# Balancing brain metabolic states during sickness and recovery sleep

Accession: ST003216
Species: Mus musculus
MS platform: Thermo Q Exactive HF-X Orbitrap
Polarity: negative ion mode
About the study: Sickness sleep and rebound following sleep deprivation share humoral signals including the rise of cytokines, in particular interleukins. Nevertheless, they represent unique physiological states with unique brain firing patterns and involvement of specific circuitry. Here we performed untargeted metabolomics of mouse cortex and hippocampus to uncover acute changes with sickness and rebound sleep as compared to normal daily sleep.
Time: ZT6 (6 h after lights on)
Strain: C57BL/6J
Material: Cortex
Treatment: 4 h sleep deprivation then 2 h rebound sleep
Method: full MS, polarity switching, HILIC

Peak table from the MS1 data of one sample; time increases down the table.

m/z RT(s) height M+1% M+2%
156.9622 735 6.3e5 - -
156.9423 735 6.0e5 - -
157.1232 737 3.9e6 - -
276.8858 737 3.1e5 - -
96.9599 738 6.6e5 - -
96.9695 739 2.9e6 - -
534.8702 739 4.2e5 - -
176.9605 740 3.3e6 - -
73.0294 740 1.5e6 - -
196.8946 740 4.5e5 - -
174.9609 741 1.8e6 - -
156.9612 741 5.7e5 - -
350.9325 741 5.1e5 - -
902.7580 741 4.1e5 - -
713.8386 741 2.9e5 - -
112.0515 743 1.9e6 6 -
889.8027 743 3.6e5 - -
802.8046 744 2.8e5 - -
96.9695 745 2.6e6 - -
336.8684 745 2.5e6 - -
512.8322 745 7.9e5 - -
121.0294 747 3.8e6 - -
93.0344 747 3.6e6 - -
176.9606 747 3.3e6 - -
178.9150 747 1.1e6 - -
350.9083 747 5.8e5 - -
358.8378 747 4.9e5 - -
266.8972 747 3.1e5 - -
156.9296 748 5.6e5 - -
101.0606 750 4.0e6 - -
174.9742 750 1.2e6 - -
350.9085 750 6.6e5 - -
256.8712 751 6.5e5 - -
276.8800 751 3.8e5 - -
801.8215 752 3.6e5 - -
275.8817 753 1.3e6 - -
350.9329 753 4.8e5 - -
350.8665 753 3.6e5 - -
121.0293 754 4.2e6 - -
93.0344 754 3.8e6 - -
143.1075 754 3.0e6 - -
214.9365 754 2.0e6 - -
174.9376 754 2.0e6 - -
174.9982 754 3.0e5 - -
87.0450 756 3.0e6 - -
112.0515 756 1.8e6 - -
73.0294 756 1.8e6 5 -
134.0470 756 1.3e6 - -
272.8873 756 6.6e5 - -
174.9692 756 4.8e5 - -
174.9638 757 2.6e5 - -
157.1231 759 3.7e6 - -
174.9376 759 1.9e6 - -
174.9140 759 3.3e5 - -
174.9528 760 2.2e6 - -
156.9428 760 6.7e5 - -
350.9099 760 6.6e5 - -
219.1752 761 3.2e6 - -
138.0194 762 3.7e6 - -
496.0260 762 1.6e6 16 -
320.0619 762 1.6e6 11 -
302.0514 762 6.0e5 - -
121.0293 763 3.8e6 - -
240.0511 763 3.1e5 - -
174.9641 763 2.7e5 - -
166.9935 765 1.2e6 - -
84.0090 767 1.8e6 - -
237.9075 769 6.9e5 - -
143.1077 770 2.9e6 - -
112.0515 770 1.7e6 - -
121.0293 771 3.8e6 - -
87.0450 771 3.1e6 - -
106.0409 772 4.4e5 - -
109.0405 772 3.3e5 - -
219.1752 774 3.2e6 - -
218.8983 774 2.9e5 - -
101.0606 775 4.0e6 - -
157.1231 775 3.8e6 - -
93.0344 775 3.8e6 - -
138.0194 775 3.6e6 - -
143.1075 775 2.9e6 - -
96.9694 775 2.5e6 - -
129.0919 775 2.3e6 - -
134.0470 775 1.3e6 - -
350.9322 775 4.4e5 - -
166.9935 777 1.2e6 - -
121.0293 778 3.8e6 - -
73.0294 778 1.8e6 - -
112.9371 778 1.1e6 - -
96.9694 779 2.5e6 - -
288.9010 779 3.7e5 - -
174.9746 780 1.5e6 - -
93.0345 783 3.4e6 - -
174.9609 784 1.7e6 - -
174.9756 784 1.5e6 - -
156.9498 784 5.1e5 - -
350.9332 784 4.8e5 - -
156.9614 784 4.7e5 - -
174.9146 784 2.7e5 - -
157.1232 785 3.7e6 - -
174.9523 785 1.4e6 - -
158.4332 785 3.2e5 - -
115.0763 786 4.4e6 - -
317.8737 786 1.3e6 - -
196.9760 786 3.0e5 - -
129.0920 787 2.2e6 - -
138.0195 788 3.3e6 - -
73.0294 788 1.7e6 5 -
73.0294 789 1.7e6 - -
174.9522 789 1.7e6 - -
166.9935 789 1.4e6 - -
101.0607 790 4.1e6 - -
102.0559 790 7.6e5 - -
87.0450 791 2.9e6 - -
116.9284 791 7.3e5 - -
121.0294 793 3.7e6 - -
138.0195 793 3.5e6 - -
174.9378 793 1.5e6 - -
166.9936 793 1.3e6 - -
374.8659 793 8.6e5 - -
350.8675 793 3.0e5 - -
84.0090 794 1.9e6 - -
93.0344 795 3.5e6 - -
726.7944 795 2.6e6 - -
174.9742 795 1.2e6 - -
550.8303 795 8.2e5 - -
166.9935 796 1.3e6 - -
94.9903 797 3.7e6 - -
121.0293 797 3.6e6 - -
358.9063 797 7.9e5 - -
157.1232 798 3.7e6 - -
174.9750 798 1.4e6 - -
94.9902 799 4.1e6 - -
94.9904 802 3.3e6 - -
129.0919 802 2.4e6 - -
134.0471 802 1.3e6 - -
350.9091 803 4.4e5 - -
397.8400 803 3.7e5 - -
143.1076 804 3.0e6 - -
87.0450 804 2.9e6 - -
174.9759 804 1.4e6 - -
89.0243 804 1.0e6 - -
350.9090 804 4.5e5 - -
176.9606 806 2.4e6 - -
174.9523 806 1.7e6 - -
174.9379 806 1.4e6 - -
156.9302 806 4.3e5 - -
350.8675 806 2.8e5 - -
101.0607 807 4.1e6 - -
93.0345 807 3.8e6 - -
73.0294 807 1.7e6 - -
87.0450 808 3.0e6 - -
174.9649 808 3.5e5 - -
219.1752 809 3.3e6 - -
129.0920 809 2.4e6 - -
84.0090 809 1.8e6 - -
174.9701 809 4.2e5 - -
145.0981 809 3.8e5 - -
174.9401 809 3.5e5 - -
138.9354 809 3.2e5 - -
174.9750 811 1.4e6 - -
234.9357 811 6.8e5 - -
350.9748 811 3.1e5 - -
138.0195 812 3.7e6 - -
176.9606 812 2.3e6 - -
238.8915 812 1.2e6 - -
156.9623 812 4.3e5 - -
94.9901 814 3.6e6 - -
93.0344 814 3.5e6 - -
117.0192 814 3.5e5 - -
174.9610 815 1.3e6 - -
85.0294 815 3.8e5 - -
121.0293 816 3.7e6 - -
219.1752 816 3.2e6 - -
143.1076 816 3.1e6 - -
176.9606 816 2.2e6 - -
166.9935 816 1.2e6 - -
118.9420 816 1.0e6 - -
156.9498 816 3.9e5 - -
165.0407 816 3.7e5 - -
174.9378 817 1.3e6 - -
157.1232 818 3.8e6 - -
238.9201 821 4.0e5 - -
174.9436 821 2.9e5 - -
121.0293 822 3.8e6 - -
96.9695 822 2.5e6 - -
94.9902 823 3.7e6 - -
512.8322 823 6.1e5 - -
156.9616 823 3.5e5 - -
138.0195 824 3.3e6 - -
414.8554 824 1.3e6 - -
478.7905 824 7.6e5 - -
654.7550 824 3.1e5 - -
73.0294 825 1.7e6 - -
209.8931 826 2.8e5 - -
398.8241 827 3.8e6 - -
238.8629 827 3.6e5 - -
219.1753 829 3.0e6 - -
84.0090 829 1.8e6 - -
112.0515 829 1.8e6 - -
